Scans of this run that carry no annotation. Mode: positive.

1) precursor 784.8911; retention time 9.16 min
m/e|Relative intensity
258.8410|33
354.0645|25
361.0557|36
451.0355|83
461.3770|71
608.3963|19
616.2462|26
617.5359|18
637.3674|46
647.2356|37
648.3668|67
672.3100|48
674.4098|100
683.5012|29
695.4993|18
708.6270|37
713.6257|55
726.8350|67
731.2253|74
739.8657|29
740.4213|37
753.5280|51
754.3445|48
757.0887|23
766.2375|45
767.6147|24
768.6423|33
775.4214|42

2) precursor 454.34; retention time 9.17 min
m/e|Relative intensity
139.1275|12
147.1143|14
281.1116|17
285.1331|25
290.2314|39
292.1637|11
300.1964|26
301.3397|27
342.0658|28
348.1400|19
350.7824|23
358.2936|11
365.3845|18
379.0826|13
380.1313|12
388.8322|19
391.9481|19
395.0067|26
398.2838|11
400.8885|31
409.9451|14
426.9322|58
431.0165|62
436.2012|100
437.3749|44
443.0336|65
444.4966|24
445.1562|45

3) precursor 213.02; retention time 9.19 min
m/e|Relative intensity
88.0040|6
93.0375|14
93.9800|20
96.9439|4
102.9938|4
110.0887|5
111.0745|12
119.0078|26
131.0937|4
138.9193|46
152.8899|7
163.0429|6
166.7948|100
168.9103|4
170.1895|20
171.0374|7
177.0505|8
179.7927|5
181.0961|5
184.7840|9
194.1455|6
195.1351|75
196.0944|4
200.8999|3

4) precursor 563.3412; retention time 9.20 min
m/e|Relative intensity
197.0862|24
211.0418|13
216.8589|6
217.8205|28
225.9799|27
304.1205|9
337.2119|9
387.0708|11
415.0344|16
451.3502|16
466.7063|13
469.3647|8
480.6764|36
487.9186|12
491.2477|9
495.0265|7
500.3013|5
519.2881|47
526.5573|28
527.4277|55
528.2506|11
532.3201|22
544.9767|100
546.3762|5
554.1669|33
554.8165|18

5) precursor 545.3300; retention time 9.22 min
m/e|Relative intensity
231.1583|2
234.9819|3
245.0580|3
316.0308|3
317.3125|3
321.1693|5
323.3169|3
343.2633|2
367.2470|3
371.2553|4
380.2231|4
413.1105|7
413.7558|3
425.3269|5
426.1338|2
437.3896|10
446.1401|3
455.3312|15
473.5361|16
489.6588|3
491.3038|17
499.0209|4
509.0451|31
519.2684|3
523.7569|5
525.8976|5
526.4808|5
527.2488|100

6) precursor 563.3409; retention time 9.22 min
m/e|Relative intensity
175.0529|29
281.0847|22
316.2115|16
329.0273|16
330.1158|30
342.3398|20
360.1996|17
361.3315|30
364.0903|20
371.2027|20
389.9722|32
393.2438|23
399.0740|41
444.3149|27
447.3422|42
449.9219|26
473.0261|13
490.9051|44
498.2872|76
519.1348|15
521.5339|22
528.1702|54
532.0316|12
541.8422|34
545.8396|70
546.3773|100
547.0024|22
555.0926|76

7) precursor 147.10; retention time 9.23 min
m/e|Relative intensity
59.9467|24
63.0287|5
72.9167|3
76.9637|18
80.8864|25
85.1221|8
91.0604|21
100.0833|2
102.8787|8
104.8611|31
105.8784|97
110.8655|10
114.9602|28
117.0955|43
119.0362|100
124.0573|18
124.9575|18
126.0697|97
126.9074|25
129.0118|19
135.8995|13
143.9149|26

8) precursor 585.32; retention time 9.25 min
m/e|Relative intensity
348.8664|14
361.1737|4
371.2770|8
381.2794|32
383.4375|8
384.3029|4
407.1263|10
411.3217|7
457.7196|9
460.8251|6
471.3878|19
472.3855|16
479.1767|5
483.8807|5
500.4641|10
505.6533|5
513.5330|6
524.9061|13
525.7806|6
541.7111|12
548.1817|5
549.3602|28
563.8940|6
566.6247|9
567.3248|100
567.8499|6
568.4459|39
576.5278|7

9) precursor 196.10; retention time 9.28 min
m/e|Relative intensity
58.0888|2
83.9580|6
89.0005|3
95.0077|9
113.9335|4
119.0937|15
120.9197|2
122.1193|3
136.0273|11
137.0424|4
137.9784|11
139.0703|7
149.1803|7
150.1474|5
150.8648|5
153.9127|19
154.8137|100
161.1554|8
163.9510|10
168.0341|28
175.0431|21
176.0128|3
178.0905|50
179.1384|25
184.2369|20

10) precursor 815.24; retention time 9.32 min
m/e|Relative intensity
297.1273|19
409.8710|36
563.3745|19
565.2258|14
591.0841|45
610.5380|28
611.2500|10
614.4382|78
661.3555|100
676.4046|31
684.2039|9
698.1123|13
723.8787|100
736.9548|81
752.3170|85
766.0410|22
783.3638|23
796.7526|35

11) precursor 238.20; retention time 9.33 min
m/e|Relative intensity
102.9572|6
117.0371|2
118.0950|3
147.0708|4
157.1635|3
162.0313|4
163.0822|5
180.0760|3
180.9695|5
193.0315|100
195.9468|11
196.8608|18
203.0995|4
206.1380|6
216.8951|10
220.1085|40
220.9573|9
223.1030|10

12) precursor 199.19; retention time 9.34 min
m/e|Relative intensity
68.9874|3
82.9342|6
83.9942|4
94.9845|6
97.0615|7
98.0828|6
100.0867|2
107.0931|2
108.0790|6
111.0261|7
115.0816|4
120.8693|3
122.1219|3
138.9400|2
156.9380|3
157.8913|100
163.0706|4
167.0362|4
178.0091|3
181.0213|23

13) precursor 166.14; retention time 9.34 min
m/e|Relative intensity
65.9194|4
69.9510|2
95.0350|3
107.0104|10
109.9097|4
116.1155|4
120.0008|100
124.0032|17
125.0289|53
138.0638|36
148.1129|58
149.0221|81
155.0352|13

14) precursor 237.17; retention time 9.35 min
m/e|Relative intensity
86.9109|4
95.0001|3
98.9463|3
100.9903|9
102.9272|100
115.0696|4
116.9697|50
119.0353|7
120.8372|18
132.9185|6
135.1178|3
142.9208|3
157.0114|3
159.0781|4
161.0273|89
165.1698|3
167.0506|3
175.0295|47
177.9542|3
179.0744|57
181.0337|3
191.0889|17
192.0282|14
195.0350|7
195.9353|27
200.9837|13
208.1118|8
218.9706|87

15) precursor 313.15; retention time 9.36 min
m/e|Relative intensity
103.0516|3
119.9659|100
166.0151|30
267.0653|10
271.8631|3
295.1564|9

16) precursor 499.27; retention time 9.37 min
m/e|Relative intensity
155.1077|12
195.0436|13
199.0551|24
219.1552|20
221.2053|10
243.0252|31
261.1792|27
283.0981|12
284.9073|12
287.0230|40
295.3192|12
303.2272|19
305.0960|100
323.1198|17
331.2894|17
348.9095|13
375.1086|11
393.0756|27
395.8557|18
411.1464|59
437.2844|17
438.0828|12
451.3963|24
453.3036|12
455.2155|66
463.2147|13
481.0797|30
482.2994|11

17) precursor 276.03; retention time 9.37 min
m/e|Relative intensity
120.0926|5
136.9802|13
138.1687|6
151.0551|12
151.8727|6
153.9172|6
161.9871|11
165.1894|26
176.1234|6
186.1875|10
188.0647|8
198.9759|6
201.7899|16
208.1689|6
212.7961|27
227.0921|12
229.0406|9
231.1407|15
233.1224|29
234.2237|37
234.8966|100
241.0263|57
244.0058|12
247.1694|11
247.7781|19
257.0786|61
258.1112|76
259.0799|90

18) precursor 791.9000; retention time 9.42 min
m/e|Relative intensity
351.9955|11
354.1486|5
451.2458|10
535.3071|5
549.4905|6
568.5001|5
589.6294|7
635.4600|10
642.1658|5
644.2150|5
649.3712|8
655.2253|5
661.3286|100
662.1774|27
663.3210|7
664.1667|6
674.3682|8
708.9730|14
709.5922|6
729.5646|9
751.7452|9
755.1643|9
759.1376|6
772.9831|12
773.6334|8
774.3735|6
775.7461|6
782.5479|26

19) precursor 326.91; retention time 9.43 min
m/e|Relative intensity
99.0911|9
133.0566|11
153.0328|7
180.9500|7
195.0924|32
197.0292|4
215.0544|25
232.9519|34
234.2024|10
248.9491|5
251.1391|17
253.0787|8
269.1506|72
270.2114|100
278.1662|4
280.0760|10
281.1913|52
283.3114|22
286.0031|13
290.2297|8
291.1188|29
294.1253|4
295.0258|27
299.1024|8
304.0284|14
308.2860|39
309.1717|40
318.1884|34

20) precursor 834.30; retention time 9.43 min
m/e|Relative intensity
267.1667|4
356.0833|5
357.9228|30
425.9101|24
524.2127|76
539.6957|59
545.3671|16
560.3622|10
591.5417|17
599.3411|23
631.3334|4
648.0676|28
670.4114|21
677.9001|95
689.1667|6
727.4555|29
729.0000|4
731.3384|21
756.3702|26
761.1996|37
773.7141|100
776.1279|67
776.9502|41
791.4695|73
798.1204|19
805.7790|21
816.2500|3

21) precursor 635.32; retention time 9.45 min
m/e|Relative intensity
199.0933|11
229.0386|6
244.1844|13
245.2619|15
279.0732|100
328.9670|10
357.1902|42
373.2519|5
389.1629|14
403.2075|15
488.2588|14
489.1178|6
497.1726|16
512.0535|15
520.2862|7
541.1194|14
555.2998|16
571.2548|16
574.4865|8
575.5886|9
576.3973|16
594.1812|12
599.5084|15
608.1595|11
612.4833|23
616.5466|5
619.6702|36
626.3724|33

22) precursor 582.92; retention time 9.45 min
m/e|Relative intensity
185.0474|8
229.1961|15
379.0008|16
394.9630|10
401.9939|23
416.9831|33
432.9639|11
451.0182|26
467.2551|35
468.3838|12
470.3714|11
471.0819|11
477.4727|25
484.8608|12
495.8270|17
508.2585|15
519.1895|96
521.1962|9
524.7864|9
529.2811|19
533.1116|19
536.9601|9
537.4971|35
546.3175|27
564.2269|100
565.0563|82
573.4974|64
574.3087|64

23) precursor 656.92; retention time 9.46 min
m/e|Relative intensity
230.2462|22
284.2555|21
286.2414|22
300.2132|32
398.2821|16
444.0714|25
475.9268|26
504.5771|17
523.0839|27
524.3094|22
541.5925|30
543.1605|18
545.4815|25
550.3197|29
567.3688|46
570.1530|29
573.2656|51
582.2181|40
589.5276|16
595.5106|20
597.7318|20
603.9573|47
610.3815|100
613.3964|24
625.3784|41
629.7939|31
639.3533|41
648.1981|28

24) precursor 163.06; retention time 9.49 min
m/e|Relative intensity
76.9517|2
89.0610|5
90.9569|17
104.9263|5
116.9780|80
118.9708|8
119.9967|5
120.9153|100
132.9163|3
135.0988|8
138.8393|10
139.8357|10
143.0169|2
145.0051|32
145.9012|3
154.0676|6

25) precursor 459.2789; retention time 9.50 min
m/e|Relative intensity
132.9793|67
135.0678|2
175.0105|17
177.0455|100
195.1974|3
219.0944|5
221.0658|53
223.1530|9
239.0176|11
265.0729|34
267.2621|2
283.1658|10
294.0416|2
309.0141|25
327.1102|27
328.1019|2
353.1053|31
367.2380|3
371.1760|68
397.2569|3
404.4246|3
413.1678|4
415.2299|69
427.2532|2
440.2769|4
441.1496|32
442.9493|3

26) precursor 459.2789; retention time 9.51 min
m/e|Relative intensity
132.9607|85
175.0583|18
177.0011|100
178.0962|17
178.9881|6
219.0185|8
221.0987|58
222.0902|10
223.1845|20
239.1922|12
265.0746|69
267.1407|9
283.1119|13
309.0799|42
310.1767|5
327.1213|31
328.1328|9
353.0735|38
371.1985|73
372.2627|17
397.1734|10
414.7211|6
415.2395|87
416.1152|24
425.2611|10
441.1610|13
442.1281|14
443.2040|19

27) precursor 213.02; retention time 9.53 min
m/e|Relative intensity
85.0624|4
87.9483|3
90.9635|3
93.0092|38
94.0232|11
94.9565|22
103.0384|4
106.9569|3
111.0989|5
118.9264|34
120.9585|21
123.0632|3
139.1308|24
148.9792|8
153.0932|2
156.9102|4
163.0518|3
166.1605|3
166.8138|100
170.0677|29
171.0815|7
171.9311|18
176.9596|12
181.0859|7
185.0656|5
194.0884|3
195.0257|67
200.8324|4

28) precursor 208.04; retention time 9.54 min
m/e|Relative intensity
145.9548|3
147.1429|7
149.0009|15
152.0771|15
161.9282|4
163.0686|21
165.0440|3
165.9207|10
166.8593|100
169.9093|5
176.0072|6
178.0274|2
184.9089|31
187.1377|65
187.8507|3
189.9535|41
190.9384|9
199.0226|16

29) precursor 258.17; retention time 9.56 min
m/e|Relative intensity
88.0831|10
95.0541|2
107.0519|13
148.0506|3
152.0740|10
167.8018|4
181.0415|4
187.0842|7
196.1099|4
198.1228|3
204.7767|4
207.0968|9
212.0357|27
213.0258|68
215.8952|9
217.0403|16
222.0350|4
231.2025|3
236.0352|4
239.0531|18
240.1094|39
241.0621|100
246.9431|18
249.2491|7

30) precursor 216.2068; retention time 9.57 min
m/e|Relative intensity
123.9294|2
171.2029|13
174.7929|51
180.8595|9
183.9500|4
185.0598|3
187.0542|4
188.0770|4
196.0730|2
197.8694|50
199.0433|100
206.7726|4

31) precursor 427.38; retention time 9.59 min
m/e|Relative intensity
129.0083|33
148.9897|9
150.0953|7
173.0543|4
251.1464|11
253.1418|5
268.9543|100
280.1807|4
287.0483|28
295.0967|5
301.2314|8
302.0715|11
325.2521|8
335.1772|4
340.2255|5
341.0314|4
346.9318|4
365.2148|5
369.2299|5
377.6735|10
381.1606|4
383.2409|15
384.6725|5
392.2239|6
395.2614|5
407.0244|8
409.1295|40
410.2254|12

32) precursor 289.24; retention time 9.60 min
m/e|Relative intensity
193.1097|7
195.1131|7
205.0383|33
225.0042|20
226.1220|4
227.0320|14
231.2823|8
233.1284|3
235.0631|20
243.0033|47
243.9842|18
247.7865|71
253.0002|17
270.9669|100
272.1791|18
274.0563|4
277.3406|20

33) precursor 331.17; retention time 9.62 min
m/e|Relative intensity
156.0661|15
161.1154|3
180.9015|7
187.1125|4
196.7926|4
211.1589|7
211.8635|10
213.9600|5
216.9129|31
226.9589|13
234.9364|16
245.2060|16
260.1667|2
266.9594|5
275.0110|9
277.0949|53
281.0800|18
285.1172|22
286.0775|44
288.9870|15
290.1084|5
295.3201|19
296.3372|8
299.3738|6
313.1244|100
313.9394|39
321.6528|12
322.6974|7

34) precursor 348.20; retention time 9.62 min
m/e|Relative intensity
213.2241|11
214.1077|4
228.0306|4
234.0683|6
240.8699|6
244.9591|5
257.1209|11
258.9722|26
265.9614|5
274.7776|6
285.1521|12
295.0707|23
302.0113|10
307.2192|7
312.0686|7
313.1851|100
329.8780|29
331.0397|73
338.9131|29
339.9059|9

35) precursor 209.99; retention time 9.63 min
m/e|Relative intensity
104.1444|7
108.9427|5
113.1097|6
120.9781|8
126.1547|11
139.0405|5
149.0279|18
150.0132|18
150.8142|7
152.1264|6
153.2001|5
165.1221|5
166.0288|20
168.8988|100
173.9100|20
174.9418|4
177.1651|13
180.0328|4
181.0882|9
183.1222|23
186.9808|32
188.8551|21
191.0299|38
191.9303|66
193.1097|32
194.0707|54
195.0597|8
198.2550|11

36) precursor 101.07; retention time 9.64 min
m/e|Relative intensity
56.8356|2
58.8727|37
59.8814|100
83.0220|17

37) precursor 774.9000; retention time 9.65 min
m/e|Relative intensity
380.2320|26
425.3447|28
441.2443|24
535.1202|8
548.2896|28
592.1952|18
593.3015|10
621.0332|7
638.2805|7
643.2393|27
644.6331|56
666.7833|30
672.4424|21
681.3094|36
683.8743|36
685.1667|5
702.7518|16
711.0418|14
712.4540|15
721.7817|43
728.5807|16
730.5094|100
738.9167|5
756.3660|41
757.4043|59
758.6112|10
765.6149|13
766.2683|30

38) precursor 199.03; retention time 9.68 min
m/e|Relative intensity
70.8979|18
71.9035|23
78.9499|23
80.8923|54
82.9387|100
85.9654|18
92.9815|42
94.9703|53
96.9732|93
99.9348|33
107.0011|56
108.0439|10
109.8723|11
111.0376|38
114.0500|33
121.0187|65
123.1056|11
124.0198|16
125.0223|18
128.0989|24
134.9923|19
139.0992|22
153.0214|12
156.1935|11
157.9026|52
163.0562|33
180.1405|17
180.9890|87

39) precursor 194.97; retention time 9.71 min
m/e|Relative intensity
88.9537|3
133.0135|7
134.9704|15
138.0733|5
152.9874|5
153.8324|100
159.1750|4
177.0111|13

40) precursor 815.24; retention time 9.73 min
m/e|Relative intensity
390.9413|51
396.9518|30
487.2277|84
489.5334|12
520.4977|17
542.2599|27
598.7661|100
650.4530|16
653.2106|15
695.4174|19
718.9861|24
725.4228|30
805.7792|19

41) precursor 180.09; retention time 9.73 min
m/e|Relative intensity
73.9967|11
96.9200|22
107.0833|2
121.1170|8
126.0000|3
134.8595|42
137.9316|9
138.9998|36
145.0278|14
147.8610|11
148.8665|5
151.8766|30
162.1697|92
162.9832|100
165.1131|18

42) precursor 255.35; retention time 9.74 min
m/e|Relative intensity
87.9838|5
123.0538|7
130.0633|27
153.1060|6
156.0299|4
162.8212|6
170.0550|5
174.0842|6
179.0760|8
185.0635|6
186.9003|8
194.9831|6
196.1568|4
197.2032|4
199.1262|8
200.9727|12
202.1450|6
205.0726|4
209.1192|12
209.9933|4
214.1709|4
216.8983|4
219.0613|13
225.1008|6
226.0651|6
234.8850|8
237.0678|100
238.0851|9

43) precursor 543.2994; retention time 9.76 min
m/e|Relative intensity
173.0889|39
194.8091|17
217.1394|15
221.0979|22
239.1985|47
243.1406|14
257.2538|19
260.9229|20
269.2556|16
283.2046|11
287.0471|39
305.1546|79
331.0529|37
349.0969|63
378.2667|24
393.2498|18
411.3222|39
426.9029|11
437.3522|27
455.2097|77
468.0966|11
478.7646|10
481.1049|42
499.1905|100
525.2841|75
526.0714|11
530.6148|27
533.9681|37

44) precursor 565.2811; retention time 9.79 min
m/e|Relative intensity
308.9000|2
335.0707|1
339.1421|2
341.3704|4
363.1500|2
389.1222|1
399.2142|1
405.2272|2
419.1532|1
422.7085|6
431.1089|1
433.0897|5
434.1066|2
453.1205|1
455.2399|2
479.3319|1
504.1037|3
510.3537|2
511.4441|1
518.4279|3
519.0034|5
529.0956|11
533.2305|2
546.0823|5
547.0859|12
548.2324|1
555.7443|9
565.2805|100

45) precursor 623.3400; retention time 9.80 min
m/e|Relative intensity
257.9752|11
341.1539|4
343.0831|12
352.9820|10
371.1540|19
383.2312|6
384.3639|8
396.3782|6
397.3062|5
414.2477|4
423.2014|9
424.1418|51
429.2818|5
440.2998|7
442.2611|100
445.0503|7
491.0212|12
506.2037|14
518.3943|7
534.9005|10
550.4756|5
559.1789|7
576.1359|5
577.4624|9
585.2176|6
587.2636|21
605.2715|58
606.0950|6

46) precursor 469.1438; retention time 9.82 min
m/e|Relative intensity
165.9833|27
170.0989|2
202.9773|2
243.2209|2
276.0700|18
285.3248|3
286.1163|9
299.9792|4
303.9178|100
327.2210|2
387.3232|3
407.2523|2
419.0160|3
420.3380|2
423.4767|5
425.2961|3
433.1296|6
436.3923|4
436.9951|3
437.7195|3
450.2445|11
451.1057|53
459.2755|4
462.7190|8

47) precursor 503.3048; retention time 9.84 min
m/e|Relative intensity
161.1851|4
175.0009|13
176.9823|100
179.1069|3
182.0065|3
219.0432|13
221.0043|50
223.0749|12
239.2067|7
265.0446|25
267.1024|7
283.0211|3
309.1027|46
327.1758|11
353.0101|25
371.1813|16
372.1550|3
373.9550|4
386.9779|4
397.0829|10
415.1792|46
441.0372|12
442.8181|3
455.8618|6
458.1934|4
459.2117|57
474.6516|8
485.0848|36

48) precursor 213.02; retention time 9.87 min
m/e|Relative intensity
71.9779|3
80.8962|9
88.0512|14
93.0388|4
93.9840|8
103.0160|4
110.9708|4
118.8486|12
121.0285|4
131.0200|5
139.1326|8
149.1279|3
153.0380|19
157.0647|11
161.2038|4
163.1550|21
166.8316|88
169.0564|7
170.0131|15
171.0709|10
171.9286|22
184.7818|3
192.2219|5
194.1294|3
195.0880|100
196.1996|6
200.8685|5
204.2003|15

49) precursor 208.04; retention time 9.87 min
m/e|Relative intensity
98.0008|3
126.0188|6
130.9499|2
146.1134|3
148.8814|5
162.0285|6
163.0603|7
165.0655|7
166.1402|6
166.8494|100
177.1748|3
180.1334|7
184.8145|20
189.1475|6
190.0271|22
191.1273|5
193.1128|7
199.1789|4

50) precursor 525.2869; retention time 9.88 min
m/e|Relative intensity
216.2188|6
261.3097|8
305.3069|20
342.3024|9
397.0768|43
406.2622|27
420.3634|21
423.9850|21
448.5207|14
453.8414|29
455.0047|14
469.8187|66
480.1950|15
481.4419|100
490.2652|27
491.1782|33
493.8214|26
496.4616|10
507.4500|18
516.8204|24
517.7035|11
518.7310|21

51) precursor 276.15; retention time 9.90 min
m/e|Relative intensity
146.1624|3
157.0373|14
178.8579|3
186.0338|4
198.9512|2
204.1214|3
205.1789|4
206.1223|2
208.8623|3
212.9232|21
216.2340|9
218.1777|6
223.2642|9
230.1778|10
231.1063|22
232.0046|11
234.2202|18
234.9273|100
236.0783|4
237.7525|8
239.9992|12
240.8634|26
244.0668|9
248.1173|3
258.0352|89
258.9877|66
260.2840|6
261.0672|7

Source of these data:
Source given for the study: sea water
Mass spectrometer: TSQ Vantage (Thermo Scientific)
Method: reverse phase LC, TSQ Vantage SRM, ESI
Setting: coastal bay, surface water
Material: surface seawater
Title: MetaboLights MTBLS293 - GNPS Metabolites from surface seawater collected in Narragansett Bay
